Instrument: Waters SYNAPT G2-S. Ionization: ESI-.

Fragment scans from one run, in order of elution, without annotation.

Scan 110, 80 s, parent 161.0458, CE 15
118.058;36  119.935;29
131.038;42  132.045;23
133.030;30  145.892;53
159.033;100

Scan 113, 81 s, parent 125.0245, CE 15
79.956;100  122.107;43
125.025;63

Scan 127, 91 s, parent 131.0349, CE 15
73.968;23  87.046;100
131.038;40

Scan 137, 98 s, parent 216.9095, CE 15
71.014;2  79.957;6
93.034;11  96.960;100
97.957;2  119.053;2
121.030;15  123.008;8
124.016;28  138.033;3
138.929;3  139.040;36
140.044;5  174.096;2
203.972;3

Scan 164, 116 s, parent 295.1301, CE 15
70.029;18  79.957;33
106.979;18  112.011;11
124.009;15  124.041;100
129.056;13  131.090;11
132.044;11  136.008;9
147.058;19  174.054;33
176.108;9  178.022;13
178.985;15  189.065;24
191.072;10  200.998;10
201.994;27  203.092;15
215.041;9  217.015;12
223.062;11  233.999;11
235.004;13  236.265;11
252.037;17  270.008;15

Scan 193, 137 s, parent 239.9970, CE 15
90.033;3  93.972;4
109.029;4  119.050;100
120.052;3  120.057;3
122.039;3  124.039;4
132.045;7  133.049;5
143.098;4  160.040;43
161.024;6  161.043;3
162.055;25  163.040;94
164.073;6  165.057;3
170.073;3  171.047;3
178.087;5  179.118;4
184.056;8  197.116;3
199.038;3  210.034;3
211.038;8  223.038;3

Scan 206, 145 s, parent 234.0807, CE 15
55.029;3  95.014;5
106.981;4  108.044;3
123.008;9  124.007;26
124.016;19  125.020;2
134.054;2  154.015;100
154.913;3  155.018;8
156.998;3  162.951;2
163.887;2  165.903;3
191.037;2  200.085;3
234.080;26

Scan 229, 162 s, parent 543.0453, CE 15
79.958;3  85.029;3
96.960;100  98.954;5
125.026;5  172.097;4
180.078;3  247.841;3
260.874;3  268.035;5
269.045;12  271.061;3
279.067;4  286.044;3
287.055;5  289.105;3
310.088;3  323.057;3
340.972;3  341.106;5
347.078;3  367.050;7
367.087;3  369.116;3
370.050;3  370.233;3
423.127;3  467.053;3

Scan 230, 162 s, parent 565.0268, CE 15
96.960;4  113.023;3
172.101;2  187.008;3
268.036;5  269.046;100
270.048;10  271.059;6
271.066;2  343.082;2
380.826;3  381.228;3
445.072;8  445.082;5
467.059;14  469.073;2
565.032;5

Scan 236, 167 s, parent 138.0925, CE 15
78.941;60  93.035;100

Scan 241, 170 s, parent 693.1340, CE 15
80.965;7  96.960;100
113.021;11  216.910;8
254.855;8  260.872;14
267.113;6  269.044;6
271.071;7  284.035;7
290.106;8  293.061;30
339.053;8  349.000;10
354.942;9  358.845;24
378.152;8  401.177;7
402.184;7  403.191;12
425.042;7  433.118;14
467.066;8  480.865;7
515.070;10  550.587;9
559.084;7  595.175;12

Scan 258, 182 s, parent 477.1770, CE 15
85.031;13  96.960;100
98.956;8  121.029;52
124.009;8  152.917;27
172.099;13  199.098;8
208.131;8  216.904;11
216.910;43  229.090;10
232.080;8  235.059;9
237.042;15  240.981;17
253.127;29  260.871;25
301.147;52  302.150;12
308.019;8  358.840;23
361.130;8  371.136;10
380.177;48  381.185;13
477.170;18  477.178;55

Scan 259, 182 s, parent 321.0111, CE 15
79.957;24  93.035;6
93.973;4  106.981;3
109.028;3  119.049;3
124.008;82  124.043;3
126.005;6  135.046;5
137.023;3  148.900;3
150.896;3  151.887;6
152.012;6  152.890;3
152.894;4  179.035;4
193.885;5  213.092;4
222.864;3  226.031;100
227.032;4  228.026;8
228.034;3  241.051;6
241.057;3  245.082;3

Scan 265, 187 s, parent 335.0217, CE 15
91.019;3  93.034;2
119.051;2  121.029;6
135.008;6  149.024;43
150.028;3  209.058;5
210.064;3  223.041;2
224.045;5  225.052;5
253.051;62  254.054;100
255.055;14  255.066;56
256.070;9  335.022;3

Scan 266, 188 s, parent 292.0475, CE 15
79.956;14  93.036;15
94.039;16  96.959;36
98.952;19  106.039;26
109.025;14  118.942;32
119.050;100  121.030;24
122.024;15  125.043;13
134.033;36  145.046;26
156.957;15  170.062;33
175.096;16  176.100;16
179.025;18  181.024;15
183.013;17  191.907;15
209.046;32  213.058;19
227.850;30  252.067;14
276.822;46  288.756;19

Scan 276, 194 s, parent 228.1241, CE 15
105.034;38  108.021;53
115.045;19  116.050;35
121.029;44  124.018;73
135.045;27  140.109;36
146.038;43  150.029;77
150.055;56  151.039;100
156.046;52  163.040;26
174.056;26  187.014;29
187.038;38  201.062;22
208.039;61  228.127;53

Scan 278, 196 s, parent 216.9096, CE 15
96.960;100  97.099;2
97.959;2  97.982;2
98.956;15  113.051;3
123.997;12  125.995;3
127.076;5  132.046;5
133.051;5  135.044;2
136.046;3  155.883;3
156.082;4  159.012;3
159.899;3  165.040;3
165.090;5  205.055;3

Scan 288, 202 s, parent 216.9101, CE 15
80.109;3  81.954;3
96.016;3  96.960;100
98.957;14  108.047;3
117.926;3  119.049;5
122.034;5  123.997;13
124.018;3  125.003;3
136.016;6  137.026;3
137.060;14  143.049;4
154.065;7  172.078;5
173.073;2  191.091;5

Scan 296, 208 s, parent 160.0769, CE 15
90.970;51  114.883;63
125.928;37  134.033;100
143.888;37

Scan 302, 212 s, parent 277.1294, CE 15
74.026;26  85.027;28
95.953;19  111.046;28
116.930;54  118.943;48
122.060;20  124.006;60
137.036;32  137.911;20
141.097;29  146.060;73
147.045;22  151.022;32
152.898;20  152.916;46
154.914;40  159.043;22
159.964;26  167.952;26
168.995;46  183.035;24
209.078;21  232.099;29
232.863;20  232.876;100
234.869;29  277.129;60

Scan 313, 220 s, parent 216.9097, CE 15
79.957;7  94.031;2
96.960;29  100.934;2
116.928;3  122.037;17
123.998;9  137.061;100
138.063;8  138.937;2
139.038;3  139.070;3
195.050;4  198.101;3
199.857;2  201.094;2

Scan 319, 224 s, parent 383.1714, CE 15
99.927;6  113.024;14
121.029;20  137.024;10
138.031;6  151.003;9
153.019;10  155.048;6
161.025;8  166.024;25
166.029;27  167.882;6
178.027;6  209.084;6
253.122;10  254.126;9
255.128;5  260.871;8
266.105;8  271.059;6
286.040;6  288.064;100
289.070;17  301.077;6
302.142;6  303.087;42
304.092;11  377.167;8

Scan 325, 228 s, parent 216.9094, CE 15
79.958;12  93.034;7
96.960;100  98.953;6
98.956;10  99.084;10
122.037;19  123.038;9
124.003;7  136.053;5
137.026;10  137.061;95
138.064;3  138.911;6
139.023;3  155.048;3
166.867;3  173.137;5
199.852;6  201.128;8
201.848;4

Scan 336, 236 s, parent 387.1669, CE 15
96.962;21  124.009;19
143.051;11  167.883;100
171.082;11  172.078;15
188.110;14  188.117;28
193.887;24  204.199;15
208.859;13  213.098;13
219.102;17  225.116;22
241.051;11  245.842;21
247.839;95  249.107;23
252.031;11  268.063;29
269.056;16  270.821;14
273.112;13  307.066;17
347.160;19  360.739;21
372.038;12  387.172;57

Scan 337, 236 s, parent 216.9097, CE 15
96.961;100  98.959;10
100.074;2  104.950;13
109.026;5  116.052;5
116.929;9  122.039;3
122.114;5  123.032;8
134.917;5  136.914;7
137.021;4  137.062;41
138.063;7  138.068;5
138.093;5  145.897;8
146.037;3  153.882;4
158.053;8  159.892;3
176.080;3  199.851;10
201.858;3  204.078;3
204.958;3

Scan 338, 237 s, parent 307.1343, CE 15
78.012;5  79.958;3
91.054;7  96.960;6
118.943;11  124.008;19
124.017;17  125.023;4
136.045;3  139.055;4
152.917;9  179.006;4
179.036;8  180.036;4
185.061;7  205.076;6
227.039;100  227.196;4
228.044;10  229.031;4
229.048;11  233.071;3
242.136;5  242.152;6
251.090;6  260.874;18
292.157;6  307.136;15

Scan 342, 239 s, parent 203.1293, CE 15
99.081;43  122.037;66
122.041;43  123.962;44
124.051;52  125.026;100
130.068;38  155.109;38
157.123;55  181.883;50
184.877;62  192.044;75
203.133;92

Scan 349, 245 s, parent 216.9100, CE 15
79.955;5  96.960;100
99.927;7  100.926;5
105.073;9  108.030;7
117.925;10  122.039;11
127.115;13  130.044;11
137.062;35  138.908;12
138.913;3  139.042;12
147.045;9  159.892;4
166.867;7  199.853;6
201.836;5

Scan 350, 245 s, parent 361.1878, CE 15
96.963;20  109.033;20
124.008;18  132.046;16
147.046;17  153.076;14
180.912;14  196.051;13
199.138;30  206.927;15
208.925;13  219.105;14
219.137;14  221.050;14
234.021;13  240.044;43
245.858;18  256.035;15
261.112;23  263.092;13
268.033;39  268.041;100
281.020;14  283.029;22
283.061;52  285.039;62
285.045;18  303.137;22

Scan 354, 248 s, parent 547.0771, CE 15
96.960;100  98.967;2
99.006;2  116.928;3
124.010;3  148.011;2
191.951;2  217.930;2
218.940;3  268.039;3
273.078;14  292.723;2
326.998;5  343.231;2
393.004;2  400.995;3
427.168;2  491.366;2
503.026;2  513.014;2

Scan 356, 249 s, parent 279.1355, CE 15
96.962;13  99.925;8
108.048;23  115.920;7
118.946;5  133.042;17
137.027;5  143.109;8
145.066;5  147.085;7
148.038;6  152.894;10
152.918;100  154.923;10
170.958;7  173.058;6
185.062;15  191.051;7
197.041;8  198.884;8
206.091;6  217.121;7
222.920;10  223.044;5
232.876;20  238.078;5
240.038;7  254.053;5

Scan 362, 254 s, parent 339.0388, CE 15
79.957;6  109.030;9
110.035;3  135.044;12
137.025;100  138.028;52
139.029;9  208.004;2
218.865;3  219.868;3
257.078;4  257.086;12
258.087;46  259.061;3
259.092;5  339.038;17

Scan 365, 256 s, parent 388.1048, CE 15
74.028;6  79.958;5
96.960;100  97.062;5
98.956;9  119.902;4
125.098;4  141.050;4
157.121;5  167.881;10
167.884;23  175.050;5
181.027;6  186.928;6
191.109;8  208.066;6
212.085;4  215.106;4
247.837;35  249.116;9
254.855;5  268.155;22
269.159;5  287.836;5
293.070;5  343.257;6
358.981;4  373.260;8

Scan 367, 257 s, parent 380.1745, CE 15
79.957;2  96.960;7
113.025;4  114.950;2
118.943;8  124.007;13
131.036;2  147.080;2
152.899;2  155.037;2
162.101;2  166.029;2
178.016;2  203.067;2
216.064;2  222.045;3
233.046;2  236.060;23
252.053;19  253.053;5
260.873;20  265.136;2
268.040;3  269.048;2
292.154;2  301.072;3
315.133;2  380.174;100

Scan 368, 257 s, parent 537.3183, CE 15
74.025;29  85.029;36
125.025;35  152.894;53
153.883;29  156.990;34
184.976;32  232.871;58
238.895;31  248.898;48
254.860;33  260.872;100
262.862;32  266.105;30
268.154;44  271.120;39
272.108;30  285.040;44
319.092;35  319.100;68
327.024;37  378.183;56
389.772;50  406.322;33
417.416;56  418.209;52
441.085;35  472.095;58

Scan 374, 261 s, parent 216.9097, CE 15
79.956;13  96.960;100
97.110;6  100.137;11
103.016;9  115.045;6
122.023;4  122.038;22
123.031;10  124.015;8
135.078;7  135.083;5
136.053;10  137.026;5
137.060;63  138.065;9
138.939;14  139.034;6
148.075;9  149.059;5
153.885;7  156.920;5
199.848;8  203.071;27

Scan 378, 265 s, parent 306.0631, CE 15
95.014;12  104.048;9
118.942;82  120.942;11
124.008;15  124.017;18
163.039;18  179.033;13
187.850;9  198.102;10
199.006;13  207.857;9
208.075;9  211.044;11
212.231;9  215.057;12
215.109;56  216.110;10
218.119;10  221.038;18
227.038;100  229.054;11
238.885;9  247.837;14
258.851;11  259.098;12
260.105;11  260.873;43

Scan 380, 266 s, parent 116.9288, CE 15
91.018;11  93.031;12
99.925;71  101.922;11
116.928;100

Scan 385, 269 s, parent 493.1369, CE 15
96.960;100  97.958;3
98.957;7  121.028;2
317.104;2  352.380;2
475.128;2  493.135;73

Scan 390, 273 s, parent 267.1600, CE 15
103.920;16  107.011;30
108.021;16  117.034;47
118.941;22  123.082;23
133.053;20  134.915;20
135.913;27  156.892;35
160.048;18  165.018;100
167.881;30  182.097;21
183.045;41  191.071;25
193.052;41  195.044;65
201.112;38  203.005;23
206.867;32  214.068;29
237.996;19  239.032;31
239.038;61  240.039;40
251.177;22  252.041;45

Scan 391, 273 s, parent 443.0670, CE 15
85.030;12  96.960;20
113.027;13  119.051;9
124.008;8  197.078;10
199.039;8  202.123;9
208.048;10  237.149;12
239.069;8  241.091;9
252.038;8  253.125;8
254.023;13  254.857;28
264.122;9  267.161;17
269.046;100  317.099;8
322.047;25  324.122;9
339.085;10  363.011;8
378.016;8  385.181;8
396.785;12  398.790;11

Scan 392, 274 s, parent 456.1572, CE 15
78.960;8  79.105;11
79.957;6  96.960;18
119.053;6  124.009;6
135.045;9  146.066;8
193.063;6  216.910;15
252.062;10  254.855;7
256.951;6  257.084;10
260.877;10  268.036;5
280.063;5  304.971;6
321.044;30  321.056;6
322.840;8  323.103;10
323.110;8  337.040;9
387.198;8  389.770;5
412.765;6  456.158;100

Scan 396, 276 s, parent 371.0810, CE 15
85.029;6  87.010;10
88.012;2  99.011;7
113.023;9  113.026;6
115.005;2  119.050;100
120.053;15  123.029;3
129.020;3  139.004;2
139.915;3  157.017;3
169.886;2  181.118;3
195.043;3  195.048;9
196.054;3  225.055;2
231.036;3  254.855;12
260.877;3

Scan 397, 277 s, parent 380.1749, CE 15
79.960;2  85.029;1
96.960;2  101.025;2
103.005;2  106.981;3
115.059;1  118.943;1
124.007;23  151.888;1
167.048;1  174.955;1
178.020;2  193.038;2
236.060;19  237.062;2
238.055;2  241.084;1
247.840;2  252.055;15
254.047;2  260.874;11
270.828;1  287.301;1
299.204;2  300.062;1
307.727;1  380.176;100

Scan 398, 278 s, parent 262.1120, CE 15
79.056;3  79.956;2
106.978;4  107.051;4
108.056;3  118.943;11
120.937;4  134.036;5
134.040;3  135.045;100
136.049;18  137.023;4
139.040;4  147.893;7
152.896;3  181.087;2
191.068;3  193.118;3
199.112;3  215.106;2
217.174;3  218.112;3
219.095;2  219.122;6
220.100;2  227.848;25
249.997;4  262.110;29

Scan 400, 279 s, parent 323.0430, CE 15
91.056;8  93.034;15
94.037;2  95.040;2
119.050;87  120.053;38
121.030;100  121.055;5
122.033;44  123.034;6
135.045;52  136.049;33
137.050;3  147.045;10
148.049;6  183.014;2
241.088;44  242.091;54
243.094;9  254.856;9
263.115;3  281.126;2
323.043;49

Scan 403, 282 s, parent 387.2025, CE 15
91.054;4  93.034;7
96.962;8  119.051;38
120.055;10  121.030;60
135.047;13  149.136;4
167.882;20  199.008;4
200.986;5  207.102;4
229.024;4  241.087;31
242.091;6  245.844;5
247.839;19  263.068;6
264.071;4  266.224;5
321.044;100  322.051;15
323.038;5  323.048;5
343.022;12  343.028;9
369.196;4  387.204;29

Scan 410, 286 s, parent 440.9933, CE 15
91.055;3  119.050;14
121.030;26  122.032;2
135.046;11  136.049;2
241.088;25  242.091;4
321.044;100  322.045;20
323.039;6

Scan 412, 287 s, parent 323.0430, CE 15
91.055;4  92.059;3
93.034;13  94.038;4
119.051;74  120.054;38
121.030;100  121.056;5
122.033;45  123.035;8
135.045;35  136.049;27
147.046;4  148.049;5
241.087;35  242.090;54
243.093;12  244.097;2
254.856;7  323.041;35

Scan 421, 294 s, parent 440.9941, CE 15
119.050;12  121.030;20
135.047;5  241.089;18
242.091;5  321.044;100
322.048;14  323.038;4

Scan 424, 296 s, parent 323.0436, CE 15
91.055;6  93.035;10
94.039;2  119.051;65
120.054;46  121.030;100
121.058;7  122.033;48
123.034;9  135.045;36
136.049;17  137.051;2
147.046;8  148.049;5
241.088;30  242.091;50
243.092;6  323.042;34
